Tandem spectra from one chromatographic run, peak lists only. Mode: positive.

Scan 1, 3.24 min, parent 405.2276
m/e,Abundance
323.223,0.56
341.241,0.16
345.215,0.01
345.236,0.04
370.264,0.04
405.230,1.00

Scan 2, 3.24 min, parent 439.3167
m/e,Abundance
133.086,0.01
154.973,0.01
239.145,0.02
240.093,0.01
240.150,0.02
336.186,0.03
336.203,0.01
337.126,0.02
338.202,0.33
339.202,0.01
356.213,0.12
379.211,0.02
379.229,0.04
379.239,0.03
397.233,0.01
398.228,0.07
422.367,0.01
439.317,1.00

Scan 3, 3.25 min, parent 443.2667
m/e,Abundance
309.213,0.30
323.226,1.00
324.222,0.02
324.235,0.02
327.217,0.07
327.239,0.01
341.236,0.39
359.248,0.06
383.249,0.25
401.252,0.05
401.271,0.02
401.298,0.02
443.268,0.26

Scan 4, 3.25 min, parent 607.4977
m/e,Abundance
219.175,0.09
323.224,1.00
341.196,0.02
341.237,0.45
359.245,0.03
503.280,0.03
547.241,0.04
547.260,0.02
607.499,0.99

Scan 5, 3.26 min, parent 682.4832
m/e,Abundance
103.088,0.06
119.085,0.08
133.059,0.08
324.182,0.02
327.285,0.02
338.205,0.14
342.202,0.08
356.210,0.05
367.282,0.05
398.214,0.15
430.253,0.09
664.488,0.27
665.327,1.00

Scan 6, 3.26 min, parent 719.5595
m/e,Abundance
329.241,0.06
413.270,0.14
599.188,0.01
617.524,0.02
717.300,0.04
719.559,1.00

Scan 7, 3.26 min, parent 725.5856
m/e,Abundance
219.178,0.02
309.220,0.04
323.227,0.18
335.125,0.06
341.228,0.03
367.167,0.02
367.250,0.02
367.284,0.95
381.233,0.02
381.300,1.00
381.672,0.02
383.246,0.04
441.209,0.16
441.327,0.05
607.498,0.23
615.466,0.08
625.507,0.01
629.490,0.02
647.476,0.03
665.538,0.12
667.518,0.17
689.493,0.19
708.472,0.02
725.585,0.33

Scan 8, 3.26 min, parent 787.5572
m/e,Abundance
309.209,0.37
327.215,0.09
383.252,0.03
443.174,0.15
443.267,0.86
461.198,0.03
503.186,0.05
503.221,0.13
607.479,0.09
607.507,0.15
667.513,1.00
705.470,0.04
727.425,0.17
727.465,0.22
727.502,0.07
727.540,0.34
727.563,0.04
745.463,0.02
787.553,0.75

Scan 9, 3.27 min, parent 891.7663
m/e,Abundance
322.214,0.04
323.226,0.51
341.236,0.17
547.326,0.04
607.498,1.00
608.146,0.01
625.511,0.25
805.521,0.02
805.552,0.03
830.481,0.03
891.764,0.66

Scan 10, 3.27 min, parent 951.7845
m/e,Abundance
309.207,0.02
323.225,0.05
341.243,0.01
383.250,0.03
607.496,0.21
625.524,0.04
667.518,1.00
685.529,0.06
891.735,0.01
891.773,0.13
891.819,0.02
909.765,0.01
951.782,0.28

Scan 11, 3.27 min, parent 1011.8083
m/e,Abundance
327.218,0.02
383.261,0.01
401.271,0.03
443.273,0.02
607.511,0.02
653.507,0.01
667.516,1.00
685.517,0.05
727.457,0.03
727.478,0.02
727.550,0.12
950.701,0.01
951.712,0.14
951.775,0.15
951.814,0.05
1011.807,0.71

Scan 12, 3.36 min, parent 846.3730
m/e,Abundance
119.086,0.04
129.061,0.01
133.067,0.02
263.129,0.05
279.122,0.10
377.085,0.02
397.201,0.05
414.242,0.03
433.143,0.01
495.171,0.02
551.230,0.19
561.200,0.03
695.251,0.03
695.288,0.10
784.175,0.01
829.280,0.02
829.343,1.00
846.373,0.84

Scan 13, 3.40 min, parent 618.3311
m/e,Abundance
88.112,0.51
88.894,0.04
119.093,0.02
413.273,0.15
415.956,0.02
541.282,0.07
558.208,0.07
618.323,1.00

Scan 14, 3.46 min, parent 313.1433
m/e,Abundance
91.056,1.00
149.022,0.95
205.085,0.17
227.037,0.13
255.223,0.19
271.944,0.39
278.217,0.05
313.147,0.81

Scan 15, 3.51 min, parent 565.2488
m/e,Abundance
121.091,0.11
215.140,0.16
223.043,0.07
223.053,0.25
279.120,0.04
398.954,0.10
453.112,0.31
453.136,0.26
509.180,1.00

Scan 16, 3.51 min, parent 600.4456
m/e,Abundance
102.134,0.03
127.109,0.03
133.066,0.10
133.081,0.05
177.092,0.57
177.117,0.02
327.257,0.02
383.306,0.04
415.214,0.04
415.229,0.06
439.375,0.22
600.447,1.00

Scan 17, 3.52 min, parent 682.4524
m/e,Abundance
59.063,0.07
119.087,0.11
133.063,0.05
235.151,0.21
237.161,0.04
307.116,0.08
531.261,0.11
531.291,0.59
608.240,0.17
665.344,1.00
682.447,0.42

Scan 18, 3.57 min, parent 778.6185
m/e,Abundance
113.144,0.02
129.054,0.08
147.066,0.08
149.026,0.08
167.035,0.03
220.166,0.01
241.178,0.07
259.194,0.10
261.151,0.01
279.164,0.03
371.316,1.00
388.345,0.33
391.281,0.45
408.305,0.03
649.335,0.01
761.500,0.01
778.627,0.05

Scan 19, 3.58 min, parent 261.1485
m/e,Abundance
54.991,0.04
56.966,0.02
71.087,0.01
98.976,1.00
99.979,0.22
113.057,0.02
116.984,0.07
139.014,0.02
139.999,0.10
141.006,0.31
158.997,0.40
159.031,0.22
160.001,0.24
160.037,0.14
164.953,0.05
177.004,0.11
177.010,0.04
178.004,0.04
178.045,0.01
200.029,0.01
200.064,0.05
201.028,0.16
201.054,0.03
201.063,0.11
220.026,0.11

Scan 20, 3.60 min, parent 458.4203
m/e,Abundance
59.065,0.01
88.113,1.00
127.111,0.03
165.091,0.02
173.041,0.04
251.144,0.04
297.205,0.03
311.143,0.02
315.179,0.04
398.276,0.02
398.297,0.21
416.270,0.04
416.326,0.02
417.290,0.01
441.257,0.04
441.318,0.04
441.337,0.04
458.419,0.44

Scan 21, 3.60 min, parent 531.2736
m/e,Abundance
91.054,0.01
111.044,0.01
117.070,0.02
119.086,0.57
133.064,0.13
135.081,0.02
217.117,0.01
235.147,0.04
243.102,0.07
263.125,0.03
274.963,0.01
279.120,0.01
307.114,0.04
338.960,0.01
356.292,0.01
364.955,0.01
369.278,0.01
377.108,0.02
395.192,0.01
397.202,0.11
398.956,0.01
411.176,0.06
413.265,0.01
445.224,0.01
531.272,1.00

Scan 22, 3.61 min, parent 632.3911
m/e,Abundance
88.119,0.05
102.128,0.27
241.165,0.08
632.393,1.00

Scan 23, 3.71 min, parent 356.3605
m/e,Abundance
57.074,0.04
59.062,1.00
83.087,0.03
109.098,0.02
156.141,0.02
227.118,0.03
249.183,0.17
298.315,0.14
321.242,0.06
339.255,0.07
339.331,0.20

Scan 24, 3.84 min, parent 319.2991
m/e,Abundance
67.057,0.12
71.056,0.10
81.071,0.20
91.057,0.05
95.090,0.37
165.178,0.29
198.961,0.24
214.953,1.00
240.984,0.53
258.993,0.37
302.248,0.20

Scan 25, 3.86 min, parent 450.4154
m/e,Abundance
59.064,1.00
60.067,0.11
60.082,0.02
71.088,0.01
89.061,0.03
133.088,0.02
149.022,0.03
151.099,0.03
195.119,0.06
257.066,0.02
266.999,0.02
279.153,0.01
283.029,0.01
283.950,0.02
341.055,0.12
347.315,0.10
368.258,0.02
377.329,0.02
390.350,0.02
391.282,0.02
433.384,0.09
450.422,0.07

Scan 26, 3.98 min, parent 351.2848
m/e,Abundance
83.088,0.01
112.076,0.01
128.953,0.03
128.964,0.01
176.959,0.02
178.954,0.04
186.994,0.01
202.962,0.01
204.994,0.01
221.010,0.02
227.211,0.01
244.933,0.12
246.935,0.02
247.044,0.01
273.947,0.01
274.926,0.01
288.929,0.01
293.134,0.02
295.125,0.01
307.047,0.02
307.072,0.02
316.205,0.04
333.259,0.03
333.278,0.04
333.318,0.02
334.248,0.01
334.297,0.02
351.287,1.00

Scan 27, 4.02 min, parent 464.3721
m/e,Abundance
57.071,0.03
74.069,0.01
74.098,0.75
88.113,0.10
149.049,0.03
165.035,0.03
171.138,0.30
171.154,0.06
223.067,0.03
256.019,0.02
300.006,0.04
337.320,0.04
341.019,0.04
343.017,0.11
359.942,0.06
361.032,0.03
417.321,0.06
429.101,0.05
431.076,0.06
435.326,0.08
446.376,0.03
447.107,0.03
447.310,0.03
447.395,0.02
464.375,1.00

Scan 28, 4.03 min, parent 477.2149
m/e,Abundance
82.988,0.04
83.050,0.04
117.010,0.12
128.955,0.03
129.016,0.03
147.022,0.06
149.018,0.01
165.033,0.17
183.042,0.46
214.963,0.14
229.003,0.84
278.908,0.02
284.927,0.02
284.943,0.02
361.102,0.09
363.309,0.02
372.950,0.08
373.123,0.02
379.105,0.24
380.893,0.04
416.936,0.02
416.969,0.12
417.156,0.25
417.171,0.06
417.239,0.06
435.169,1.00
435.909,0.04
477.215,0.62

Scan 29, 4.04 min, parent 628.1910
m/e,Abundance
73.046,0.03
171.080,0.03
207.032,0.04
221.086,0.02
223.064,0.23
225.041,0.02
241.074,0.02
250.976,0.02
266.999,0.14
281.051,0.16
285.009,0.03
297.083,0.07
299.059,0.04
339.039,0.03
341.018,0.18
355.070,0.83
359.033,0.05
369.909,0.02
371.100,1.00
389.112,0.06
429.085,0.15
445.117,0.27
517.249,0.02
593.147,0.04
593.174,0.04
611.158,0.02
611.180,0.05
628.198,0.56

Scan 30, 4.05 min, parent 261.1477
m/e,Abundance
54.989,0.05
71.952,0.02
97.997,0.04
98.976,1.00
99.980,0.25
116.989,0.07
117.991,0.03
138.128,0.03
140.002,0.26
141.005,0.11
158.997,0.29
159.031,0.05
159.040,0.03
159.050,0.06
160.000,0.35
160.035,0.13
175.127,0.02
177.011,0.14
178.014,0.05
178.060,0.03
198.980,0.04
200.027,0.04
200.058,0.02
201.067,0.08
219.046,0.02
220.021,0.05
220.058,0.18
226.177,0.03

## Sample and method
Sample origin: Homo sapiens
Method: positive mode
Clinical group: epiretinal membrane
Material: vitreous body
Title: Metabolomics Workbench ST000699 - GNPS - Human vitreous amino acid & lipid analysis
MassIVE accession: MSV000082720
